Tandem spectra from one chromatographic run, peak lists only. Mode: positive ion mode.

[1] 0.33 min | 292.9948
214.9808(1.000);
232.9913(0.867);
172.9881(0.692);
154.9775(0.609);
101.0030(0.073);
136.9665(0.044)

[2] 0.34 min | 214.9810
172.9881(1.000);
154.9775(0.893);
101.0030(0.356);
214.9804(0.180);
116.0703(0.045);
139.9539(0.042);
137.0454(0.040)

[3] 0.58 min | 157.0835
79.0213(1.000);
157.0835(0.396);
113.0959(0.148)

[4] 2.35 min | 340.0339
340.0337(1.000);
252.9652(0.321);
192.1379(0.226);
322.2486(0.099);
176.1067(0.094);
236.9701(0.038);
177.1133(0.028);
280.9584(0.025);
140.0677(0.022);
114.0904(0.022);
222.1646(0.020);
209.1638(0.019);
162.1275(0.019)

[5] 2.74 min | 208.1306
84.9597(1.000);
208.1307(0.502);
143.9966(0.396);
125.9861(0.194);
102.9701(0.175);
120.9807(0.061)

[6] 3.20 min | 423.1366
423.1369(1.000);
86.0964(0.105);
235.0449(0.046);
180.0620(0.028);
312.3481(0.024);
203.8766(0.024);
363.1172(0.022);
271.9874(0.022);
179.0691(0.021);
101.9750(0.020)

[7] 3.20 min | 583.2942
190.1223(1.000);
583.2925(0.346);
105.0698(0.120);
394.1779(0.067);
519.2932(0.061)

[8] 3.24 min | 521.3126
190.1223(1.000);
521.3118(0.381);
105.0698(0.161);
332.1964(0.158)

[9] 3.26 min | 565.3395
190.1223(1.000);
565.3386(0.501);
105.0698(0.201);
376.2224(0.171)

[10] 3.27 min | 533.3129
190.1223(1.000);
533.3123(0.315);
105.0697(0.183);
344.1964(0.097)

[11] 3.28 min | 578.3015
221.0296(1.000);
147.0470(0.699);
87.0439(0.598);
197.0292(0.478);
95.0158(0.443);
219.0861(0.378);
261.0969(0.325);
171.0136(0.300);
219.0499(0.291);
145.0673(0.232);
263.0765(0.219);
191.0729(0.184);
189.0937(0.133);
195.0138(0.118);
265.0546(0.118);
221.0654(0.104);
365.1986(0.101);
77.0056(0.100);
190.1219(0.091);
235.1000(0.088);
578.3073(0.088);
80.9609(0.055)

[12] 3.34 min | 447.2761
190.1223(1.000);
447.2760(0.193);
105.0697(0.184);
258.1600(0.047)

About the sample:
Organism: Tunicata
Mass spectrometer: Q Exactive
Preparation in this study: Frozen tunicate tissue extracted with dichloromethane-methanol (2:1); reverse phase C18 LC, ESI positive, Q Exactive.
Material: tunicate tissue
Strain: Didemnum sp - Orange
Method: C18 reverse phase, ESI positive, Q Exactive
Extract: dichloromethane-methanol (2:1)
Dataset: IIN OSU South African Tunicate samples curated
